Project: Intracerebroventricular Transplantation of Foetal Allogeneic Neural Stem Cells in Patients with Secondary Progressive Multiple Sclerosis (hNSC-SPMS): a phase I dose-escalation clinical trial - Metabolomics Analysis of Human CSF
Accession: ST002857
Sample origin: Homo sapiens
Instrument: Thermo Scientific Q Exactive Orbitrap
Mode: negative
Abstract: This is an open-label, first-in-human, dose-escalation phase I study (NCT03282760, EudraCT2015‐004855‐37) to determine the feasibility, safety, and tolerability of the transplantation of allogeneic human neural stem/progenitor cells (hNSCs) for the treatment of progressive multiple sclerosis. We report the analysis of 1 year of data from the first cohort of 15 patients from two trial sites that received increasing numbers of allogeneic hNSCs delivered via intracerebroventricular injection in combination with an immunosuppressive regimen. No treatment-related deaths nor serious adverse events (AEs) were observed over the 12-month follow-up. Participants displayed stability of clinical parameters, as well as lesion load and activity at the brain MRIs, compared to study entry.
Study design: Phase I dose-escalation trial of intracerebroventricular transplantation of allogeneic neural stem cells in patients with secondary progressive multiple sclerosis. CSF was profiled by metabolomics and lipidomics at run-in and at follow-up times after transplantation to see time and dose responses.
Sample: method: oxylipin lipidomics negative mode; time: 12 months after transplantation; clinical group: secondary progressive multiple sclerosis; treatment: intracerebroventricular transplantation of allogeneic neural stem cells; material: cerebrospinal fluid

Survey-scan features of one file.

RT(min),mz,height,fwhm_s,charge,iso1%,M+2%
0.60,501.8631,1.0e5,1,-,-,-
0.60,650.8662,1.0e5,2,-,-,-
0.60,530.8655,9.6e4,1,-,-,-
0.60,569.8492,9.0e4,2,-,-,-
0.60,420.9832,8.6e4,2,-,-,-
0.60,666.8410,8.4e4,1,-,-,-
0.60,390.9025,7.8e4,1,-,-,-
0.60,129.9746,7.7e4,2,-,-,-
0.60,533.8642,7.2e4,1,-,-,-
0.60,142.0401,6.1e4,17,-,-,-
0.60,465.8764,5.8e4,1,-,-,-
0.60,464.8783,5.4e4,1,-,-,-
0.60,532.8685,5.2e4,4,-,-,-
0.60,398.8862,4.2e4,1,-,-,-
0.60,374.9897,3.1e5,2,-,-,-
0.60,564.9376,2.4e5,2,-,-,-
0.60,632.9254,2.3e5,2,-,-,-
0.60,646.9403,2.0e5,2,-,-,-
0.60,213.0850,2.0e5,2,-,-,-
0.60,578.9530,1.9e5,2,-,-,-
0.60,700.9128,1.7e5,1,-,-,-
0.60,621.0108,1.4e5,1,-,-,-
0.60,768.9000,1.3e5,1,-,-,-
0.60,688.9982,1.3e5,1,-,-,-
0.60,714.9282,1.3e5,1,-,-,-
0.60,553.0234,1.3e5,1,-,-,-
0.60,304.9481,1.3e5,2,-,-,-
0.60,417.0483,1.2e5,2,-,-,-
0.60,582.8788,1.2e5,2,-,-,-
0.60,718.8540,1.1e5,2,-,-,-
0.60,485.0356,1.1e5,2,-,-,-
0.60,514.8926,9.9e4,2,-,-,-
0.60,322.9043,9.3e4,2,-,-,-
0.60,196.9713,8.6e4,2,-,-,-
0.60,786.8414,7.6e4,2,-,-,-
0.60,734.8285,6.8e4,1,-,-,-
0.60,240.0641,5.5e4,8,-,-,-
0.60,423.9463,3.8e4,1,-,-,-
0.61,740.8467,3.1e5,1,-,-,-
0.61,468.8963,3.0e5,1,-,-,-
0.61,781.8632,2.4e5,1,-,-,-
0.61,400.9091,1.5e5,1,-,-,-
0.61,349.0607,1.4e5,2,-,-,-
0.61,314.9326,9.6e4,1,-,-,-
0.61,131.0814,9.1e4,2,-,-,-
0.61,377.0667,5.7e4,2,-,-,-
0.61,420.8996,3.0e5,1,-,-,-
0.61,488.8872,2.6e5,1,-,-,-
0.62,172.9404,2.5e5,4,-,-,-
0.62,350.9453,2.1e5,2,-,-,-
0.62,276.8929,2.8e5,3,-,-,-
0.62,602.7038,2.6e5,2,-,-,-
0.62,232.8967,2.6e5,3,-,-,-
0.62,334.8517,2.6e5,2,-,-,-
0.62,332.8546,2.5e5,2,-,-,-
0.62,426.8302,1.7e5,2,-,-,-
0.62,392.8107,1.2e5,1,-,-,-
0.63,120.9535,2.2e5,6,-,-,-
0.63,292.8180,2.1e5,3,-,-,-
0.63,264.9274,1.9e5,2,-,-,-
0.63,273.9599,1.6e5,2,-,-,-
0.63,322.8257,1.6e5,3,-,-,-
0.63,274.9565,1.5e5,2,-,-,-
0.63,186.9288,1.5e5,4,-,-,-
0.63,350.7766,1.2e5,1,-,-,-
0.63,236.8561,2.9e5,4,-,-,-
0.63,716.6242,2.9e5,2,-,-,-
0.63,476.7571,2.8e5,2,-,-,-
0.63,266.8641,2.5e5,5,-,-,-
0.63,214.9700,2.0e5,3,-,-,-
0.63,315.0186,2.0e5,2,-,-,-
0.63,176.8998,1.9e5,4,-,-,-
0.63,294.8148,1.9e5,4,-,-,-
0.63,458.8311,1.6e5,3,-,-,-
0.63,292.8529,1.6e5,3,-,-,-
0.63,774.5834,1.5e5,2,-,-,-
0.63,584.7774,1.2e5,1,-,-,-
0.63,692.6616,1.1e5,2,-,-,-
0.63,164.9264,1.1e5,2,-,-,-
0.64,708.5923,3.1e5,2,-,-,-
0.64,342.9136,2.9e5,2,-,-,-
0.64,274.9263,2.8e5,3,-,-,-
0.64,213.0488,2.8e5,3,-,-,-
0.64,398.8750,2.5e5,2,-,-,-
0.64,400.8721,2.4e5,2,-,-,-
0.64,704.5994,2.4e5,2,-,-,-
0.64,594.6248,2.3e5,3,-,-,-
0.64,660.6624,2.3e5,2,-,-,-
0.64,324.8229,2.2e5,7,-,-,-
0.64,594.6718,2.2e5,2,-,-,-
0.64,644.6430,2.1e5,2,-,-,-
0.64,632.7074,2.1e5,2,-,-,-
0.64,516.7895,1.9e5,2,-,-,-
0.64,392.8407,1.9e5,6,-,-,-
0.64,270.9801,1.9e5,2,-,-,-
0.64,654.6719,1.9e5,2,-,-,-
0.64,718.6212,1.7e5,2,-,-,-
0.64,574.7484,1.7e5,2,-,-,-
0.64,514.7927,1.7e5,1,-,-,-
0.64,606.6520,1.7e5,2,-,-,-
